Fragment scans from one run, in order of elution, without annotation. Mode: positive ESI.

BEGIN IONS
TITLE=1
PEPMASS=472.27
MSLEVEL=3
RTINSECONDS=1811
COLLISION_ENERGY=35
227.0994 56
246.4072 10
340.2820 100
413.6688 16
455.1977 61
END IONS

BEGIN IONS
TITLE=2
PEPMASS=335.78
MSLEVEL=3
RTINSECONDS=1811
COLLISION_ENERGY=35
129.0004 2
199.0307 6
312.2020 6
327.1750 100
END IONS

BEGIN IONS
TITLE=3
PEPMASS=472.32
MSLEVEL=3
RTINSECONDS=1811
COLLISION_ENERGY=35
169.0952 4
194.9753 12
230.0887 12
299.2325 12
343.4904 24
344.1784 8
410.4179 80
411.4756 19
426.4154 3
428.4626 22
436.2790 27
454.3690 100
455.3895 3
END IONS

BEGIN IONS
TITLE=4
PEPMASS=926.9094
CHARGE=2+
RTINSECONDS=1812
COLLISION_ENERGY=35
636.2192 18
700.4948 19
772.4816 9
781.7075 33
788.6650 8
828.7978 9
846.0301 9
905.4031 43
906.5240 46
909.5679 13
1109.5168 22
1153.4590 12
1271.6603 16
1399.3811 14
1400.1599 15
1400.8196 17
1561.9233 12
1562.7284 10
1786.8043 10
1836.0520 11
1839.5956 8
1850.4357 100
END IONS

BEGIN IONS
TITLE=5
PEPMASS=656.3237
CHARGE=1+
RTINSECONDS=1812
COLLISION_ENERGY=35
340.2533 4
393.1752 3
411.2568 14
455.3400 4
472.2785 20
496.3552 4
506.3022 14
524.3441 100
548.1281 3
569.5209 6
638.4666 14
639.3320 18
END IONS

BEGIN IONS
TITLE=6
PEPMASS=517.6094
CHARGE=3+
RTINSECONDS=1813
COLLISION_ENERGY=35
403.5101 4
435.8361 34
445.8705 15
451.7043 9
457.8369 19
463.8393 11
484.1891 2
489.8023 5
493.6464 3
499.8044 15
505.7289 100
507.1114 2
653.0718 3
667.8850 3
676.9147 7
677.5502 3
686.1185 13
695.1403 10
END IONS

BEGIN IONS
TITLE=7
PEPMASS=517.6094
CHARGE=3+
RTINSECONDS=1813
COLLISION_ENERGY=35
403.5388 7
409.9929 6
435.9243 44
445.8434 15
451.8059 16
457.7581 21
463.8406 6
472.0842 2
483.9163 3
489.9035 5
493.9870 3
499.9850 16
505.8915 100
640.4373 3
646.6926 5
653.3745 2
667.9258 6
677.1896 16
685.9312 8
695.2397 8
END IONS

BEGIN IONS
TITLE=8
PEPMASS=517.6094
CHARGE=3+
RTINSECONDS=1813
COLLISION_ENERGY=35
403.6528 9
435.8927 51
446.0009 16
451.8635 11
457.8788 17
463.8265 14
489.9533 6
493.8259 2
500.0261 14
505.7993 100
506.4777 23
614.2391 3
640.8242 4
646.6586 12
653.2234 4
667.9345 4
668.8748 2
676.9128 5
677.6523 6
686.1686 12
686.9710 3
695.1854 9
END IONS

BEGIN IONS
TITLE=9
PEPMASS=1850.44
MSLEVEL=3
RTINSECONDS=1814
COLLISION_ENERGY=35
1600.9930 4
1680.6605 3
1704.7258 3
1710.3339 3
1716.8849 6
1723.9220 46
1763.7194 3
1783.2947 3
1784.4022 9
1788.5568 13
1792.6234 100
1793.4862 6
1797.0070 14
1803.7949 90
1806.2218 21
1808.6995 10
1809.8947 13
1819.1582 3
1822.3163 4
1828.8099 9
1839.5004 55
1842.6478 4
END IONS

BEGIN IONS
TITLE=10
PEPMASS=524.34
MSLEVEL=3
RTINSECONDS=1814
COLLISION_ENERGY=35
194.9284 6
213.1904 5
227.3864 4
264.0778 4
306.2377 3
324.2819 12
330.1632 2
340.2657 8
375.1135 4
392.8371 7
409.2138 13
410.6915 2
411.4125 8
427.2469 7
437.3532 17
478.2189 4
479.9363 4
488.3887 11
494.2636 9
496.2115 14
506.2856 100
END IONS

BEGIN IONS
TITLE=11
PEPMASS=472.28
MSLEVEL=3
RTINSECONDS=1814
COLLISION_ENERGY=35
226.8486 38
228.9278 5
340.3147 96
341.2465 5
348.1885 16
455.3474 100
END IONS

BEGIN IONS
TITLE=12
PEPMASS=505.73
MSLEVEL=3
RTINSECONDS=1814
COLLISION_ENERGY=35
403.4840 100
408.2115 4
434.5400 4
435.7663 72
437.1330 3
439.8480 16
445.8178 40
451.7642 34
457.6098 15
471.9909 19
474.1406 3
477.9449 30
481.8514 11
483.8198 60
487.8248 34
488.7029 2
489.8458 24
493.7571 55
494.5410 3
END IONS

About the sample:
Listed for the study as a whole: food metagenome, blank sample
Instrument: LTQ-FT (Thermo Fisher Scientific)
Sample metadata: food: Lactic acid bacteria beverages; organism: food metagenome
Study: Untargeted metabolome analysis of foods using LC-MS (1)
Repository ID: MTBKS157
